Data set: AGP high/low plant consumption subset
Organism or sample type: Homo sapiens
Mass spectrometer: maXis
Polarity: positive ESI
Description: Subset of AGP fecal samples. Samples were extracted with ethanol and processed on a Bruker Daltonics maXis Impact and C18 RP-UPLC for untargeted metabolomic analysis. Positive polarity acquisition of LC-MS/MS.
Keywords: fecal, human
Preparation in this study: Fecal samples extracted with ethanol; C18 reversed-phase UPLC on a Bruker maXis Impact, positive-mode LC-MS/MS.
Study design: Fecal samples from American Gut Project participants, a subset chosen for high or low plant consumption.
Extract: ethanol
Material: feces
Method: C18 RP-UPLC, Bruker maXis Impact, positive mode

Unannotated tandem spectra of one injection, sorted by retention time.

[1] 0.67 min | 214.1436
strong (>30%): 214.143
medium (5-30%): 97.008 98.068 116.955 122.098 123.022 124.075 126.090 136.111 137.085 137.938 139.093 156.120 178.069

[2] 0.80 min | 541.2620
strong (>30%): 541.261
medium (5-30%): 539.267
weak (<5%): 214.099 218.056 235.084 239.113 240.985 265.181 311.028 347.882 388.151 421.203 482.259 483.262

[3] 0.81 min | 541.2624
strong (>30%): 541.262
medium (5-30%): 539.268
weak (<5%): 144.078 230.137 255.167 313.189 443.197 466.389 481.261 482.267 486.144 522.252 538.210 539.156

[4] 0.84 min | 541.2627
strong (>30%): 541.262
medium (5-30%): 539.263
weak (<5%): 112.088 116.074 191.097 211.027 230.143 349.188 454.868 481.257 482.277 484.247 485.243 538.775

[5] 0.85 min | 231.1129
strong (>30%): 158.096 214.090 231.111
medium (5-30%): 130.064 132.086 143.072 144.079 157.092 170.064 188.068 196.130 202.091 212.136 214.142

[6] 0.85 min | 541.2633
strong (>30%): 539.271 541.261
medium (5-30%): 481.265
weak (<5%): 86.097 152.070 188.013 200.072 230.135 246.117 339.169 400.005 454.237 482.267 538.244

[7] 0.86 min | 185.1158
strong (>30%): 185.113
medium (5-30%): 84.054 85.078 97.973 114.130 117.982 121.952 128.940 145.954 156.098 160.974 176.115 179.974 182.075

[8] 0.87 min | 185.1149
strong (>30%): 185.112
medium (5-30%): 95.971 105.028 111.043 113.964 120.076 128.948 134.022 139.962 143.076 152.110 173.052 181.014 181.948

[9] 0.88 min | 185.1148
strong (>30%): 185.115
medium (5-30%): 114.970 116.980 117.980 125.097 131.977 139.110 142.965 160.968 161.966 168.079 179.956 179.980 181.945

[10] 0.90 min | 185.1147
strong (>30%): 185.112
medium (5-30%): 97.968 115.978 117.983 123.070 137.969 140.073 143.966 160.964 161.051 161.966 172.985 173.023 179.951

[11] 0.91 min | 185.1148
strong (>30%): 185.115
medium (5-30%): 102.958 112.037 113.965 114.965 117.976 121.049 122.101 125.969 128.077 160.971 161.971 165.069 179.982

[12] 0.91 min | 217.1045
strong (>30%): 217.106
medium (5-30%): 83.049 111.043 113.963 146.004 147.014 148.986 160.033 163.119 170.096 175.003 181.121 184.117 193.011

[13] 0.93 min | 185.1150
strong (>30%): 185.114
medium (5-30%): 98.973 114.967 121.102 123.947 138.082 152.093 159.970 160.972 178.981 179.020 181.949
weak (<5%): 113.058 143.958

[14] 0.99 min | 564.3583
strong (>30%): 89.061 133.086 177.111 547.329 564.360
medium (5-30%): 131.078 134.091 175.096 221.136 265.159 283.175 327.202 353.217 548.337

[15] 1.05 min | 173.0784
strong (>30%): 148.979 173.079
medium (5-30%): 90.901 108.915 126.096 132.002 132.980 142.016 143.908 150.026 150.972 155.070 167.950

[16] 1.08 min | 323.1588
strong (>30%): 136.076 164.070 182.080
medium (5-30%): 81.057 118.089 124.075 125.080 129.105 140.149 145.999 166.946 204.068 204.136 275.116

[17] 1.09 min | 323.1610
strong (>30%): 124.076 136.075 164.069 182.080
medium (5-30%): 93.038 118.060 127.088 156.070 233.148 259.066 264.127 274.021 315.145 321.224

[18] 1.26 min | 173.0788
strong (>30%): 145.074 173.078
medium (5-30%): 84.961 97.993 108.913 123.021 131.002 132.004 148.956 150.016 152.084 154.039 159.084 161.078

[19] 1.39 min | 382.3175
strong (>30%): 156.138 183.148
medium (5-30%): 166.974 184.154 189.073 199.130 293.198 339.226 353.758 380.160
weak (<5%): 87.042 137.115 203.120 223.147

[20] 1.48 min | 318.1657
strong (>30%): 318.166
medium (5-30%): 80.055 81.070 124.087 167.127 177.027 184.096 194.115 208.098 268.046 272.862 311.914 316.159 316.657

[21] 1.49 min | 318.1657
strong (>30%): 318.167
medium (5-30%): 89.063 120.080 132.080 208.104 215.972 222.981 236.047 236.962 242.107 273.891 277.968 302.152 316.165

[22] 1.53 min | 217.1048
strong (>30%): 217.102
medium (5-30%): 87.046 101.065 131.000 154.993 161.892 170.065 171.091

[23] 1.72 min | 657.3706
strong (>30%): 657.367
weak (<5%): 158.107 177.098 224.151 237.076 281.151 327.220 367.105 384.925 414.052 449.909 481.450 485.973 565.905

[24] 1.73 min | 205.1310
strong (>30%): 178.120 205.133
medium (5-30%): 146.961 179.116 179.985 196.134 199.951
weak (<5%): 128.952

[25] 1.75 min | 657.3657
strong (>30%): 657.365
weak (<5%): 190.077 196.006 229.070 235.000 263.142 277.104 418.050 451.883 475.720 609.003 614.243 637.407 654.360

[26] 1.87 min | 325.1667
strong (>30%): 136.074 182.083 263.165
medium (5-30%): 95.088 122.056 124.081 153.078 180.159 190.098 205.185 219.863 254.114 307.165 308.033

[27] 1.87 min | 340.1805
strong (>30%): 340.179
medium (5-30%): 81.069 85.063 121.099 178.120 196.095 214.109 254.989 258.133 271.115 275.135 281.885 333.171 338.171

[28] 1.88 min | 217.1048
strong (>30%): 217.106
medium (5-30%): 116.057 123.084 125.024 174.193 174.954 198.189 198.903
weak (<5%): 143.067

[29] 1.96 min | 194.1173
strong (>30%): 194.117
medium (5-30%): 130.044 175.072

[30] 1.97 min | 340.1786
strong (>30%): 340.180
medium (5-30%): 103.075 129.058 133.084 199.091
weak (<5%): 83.086 84.958 87.039 193.065 213.062 244.828 273.120 274.098 302.099

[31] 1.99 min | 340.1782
strong (>30%): 340.180
medium (5-30%): 89.059 177.107
weak (<5%): 102.070 120.045 161.016 166.085 171.138 180.071 227.106 237.081 315.862 338.139 338.180

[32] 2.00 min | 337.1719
strong (>30%): 89.063 337.169
medium (5-30%): 133.085 133.874 166.087 177.110 189.120 203.052 207.052 233.067 246.104 286.080 304.869 335.240

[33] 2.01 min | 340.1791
strong (>30%): 340.177
medium (5-30%): 124.081
weak (<5%): 99.045 107.072 116.072 125.093 133.088 164.067 187.985 227.102 258.071 269.127 287.147 338.184

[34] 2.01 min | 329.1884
strong (>30%): 89.060 144.078
medium (5-30%): 83.088 84.083 100.074 131.062 133.084 166.082 178.122 186.086 215.910 221.138 226.050 283.177

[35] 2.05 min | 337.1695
strong (>30%): 177.111 337.168
medium (5-30%): 120.079 126.095 133.083 134.087 139.052 149.061 181.039 183.081 217.983 233.072 277.158 303.197

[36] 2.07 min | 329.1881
strong (>30%): 89.061 133.084 144.076 177.110
medium (5-30%): 87.042 137.095 146.910 148.088 162.098 166.087 173.073 208.887 248.889 296.157

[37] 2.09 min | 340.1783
strong (>30%): 340.179
medium (5-30%): 89.057 111.078 133.088 338.178
weak (<5%): 132.083 138.934 177.104 191.967 204.068 209.004 293.849 297.048 337.674

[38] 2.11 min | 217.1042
strong (>30%): 217.105
medium (5-30%): 103.056 130.105 144.086 166.949 170.916 173.076 176.925 182.998 189.125 205.930
weak (<5%): 215.088

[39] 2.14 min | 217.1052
strong (>30%): 217.103
medium (5-30%): 110.104 130.971 151.940 174.056 175.974 189.953 192.942 204.059

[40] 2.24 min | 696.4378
strong (>30%): 89.060 133.086 177.113 679.411 680.409 696.433
medium (5-30%): 87.044 107.071 131.069 134.090 221.139 353.211 371.235 397.246

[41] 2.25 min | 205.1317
strong (>30%): 205.134
medium (5-30%): 81.072 84.080 146.030 166.097 169.118 187.077 201.916

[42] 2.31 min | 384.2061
strong (>30%): 384.205
medium (5-30%): 89.060 133.085 144.080 177.114 381.696
weak (<5%): 80.055 90.063 102.071 166.089 175.098 210.120 215.081 382.198

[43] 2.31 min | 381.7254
strong (>30%): 87.043 89.061 133.085 144.076 163.029 166.095 177.113 188.103 207.055
medium (5-30%): 221.137 251.081 277.093 321.118 380.194

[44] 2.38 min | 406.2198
strong (>30%): 89.060 133.086 406.219
medium (5-30%): 80.055 102.068 166.091 177.112 403.705
weak (<5%): 87.046 146.096 155.102 188.107 199.126 404.209

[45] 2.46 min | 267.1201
strong (>30%): 267.120
medium (5-30%): 98.104 117.056 118.047 119.049 130.062 136.113 162.972 189.129 204.107 209.048 224.037 232.101 265.238

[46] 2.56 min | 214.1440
strong (>30%): 168.137 214.145
medium (5-30%): 85.065 93.073 118.088 128.109 132.099 134.053 148.048 173.086 189.062 190.146 197.040 203.088

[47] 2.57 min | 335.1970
strong (>30%): 207.092 335.197
medium (5-30%): 180.082 192.075 206.084 208.095 292.179 307.192
weak (<5%): 101.106 152.064 165.071 179.073 191.069 205.076

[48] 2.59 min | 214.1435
strong (>30%): 214.147
medium (5-30%): 84.043 108.081 132.086 139.004 141.071 147.045 150.108 151.131 168.146 172.129 176.073 198.182 212.092

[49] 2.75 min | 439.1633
strong (>30%): 207.092
medium (5-30%): 165.069 180.081 190.066 192.075 205.077 206.084 208.094 235.097 335.108 363.109 377.126 391.130 419.136

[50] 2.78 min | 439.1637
strong (>30%): 207.092
medium (5-30%): 124.040 178.070 180.080 190.063 192.080 205.076 206.084 208.093 235.098 335.107 363.108 391.131 439.166

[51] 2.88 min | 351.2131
strong (>30%): 179.133 227.206 295.227 308.227 349.196 351.212
medium (5-30%): 137.062 156.092 245.025 290.215 293.134 296.236 298.065 314.186

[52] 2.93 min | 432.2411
strong (>30%): 430.331 432.240
medium (5-30%): 128.071 146.026 177.126 293.212 300.124 413.304 414.230 430.227
weak (<5%): 144.044 255.211 294.215 415.231

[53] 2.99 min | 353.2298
strong (>30%): 351.216 353.231
medium (5-30%): 109.100 131.081 209.134 288.210 305.124 326.671 333.202 338.243
weak (<5%): 81.072 143.082 208.107 273.113

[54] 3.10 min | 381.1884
strong (>30%): 381.186
medium (5-30%): 109.099 121.100 135.113 149.129 185.098 261.151 294.191 301.165 301.219 321.173 361.200 379.164 379.192

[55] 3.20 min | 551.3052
strong (>30%): 551.303
medium (5-30%): 189.165
weak (<5%): 133.100 149.096 159.116 161.133 163.112 173.129 175.146 317.211 531.382 548.332 549.317 549.358

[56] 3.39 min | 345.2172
strong (>30%): 285.198 345.217
medium (5-30%): 146.058 147.057 161.071 170.056 173.069 184.076 186.080 187.082 201.068 216.067 284.200 286.199

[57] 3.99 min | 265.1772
strong (>30%): 265.177
medium (5-30%): 135.083 172.042 184.028 184.063 222.055 229.060 254.008 263.234
weak (<5%): 178.057 187.037 231.060 245.229 251.018

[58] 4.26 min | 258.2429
strong (>30%): 258.242
medium (5-30%): 230.247 240.231
weak (<5%): 122.095 154.051 186.221 210.963 212.239 213.240 231.249 240.174 241.235

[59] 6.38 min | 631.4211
strong (>30%): 631.419
medium (5-30%): 568.424 571.412 629.426
weak (<5%): 117.090 161.101 182.080 200.094 207.008 242.101 284.145 326.156 460.553 541.465

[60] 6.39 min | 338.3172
strong (>30%): 268.300 336.305 338.315
medium (5-30%): 126.067 254.287 269.302 336.250
weak (<5%): 79.050 81.069 114.068 168.831 224.122 266.280 310.322
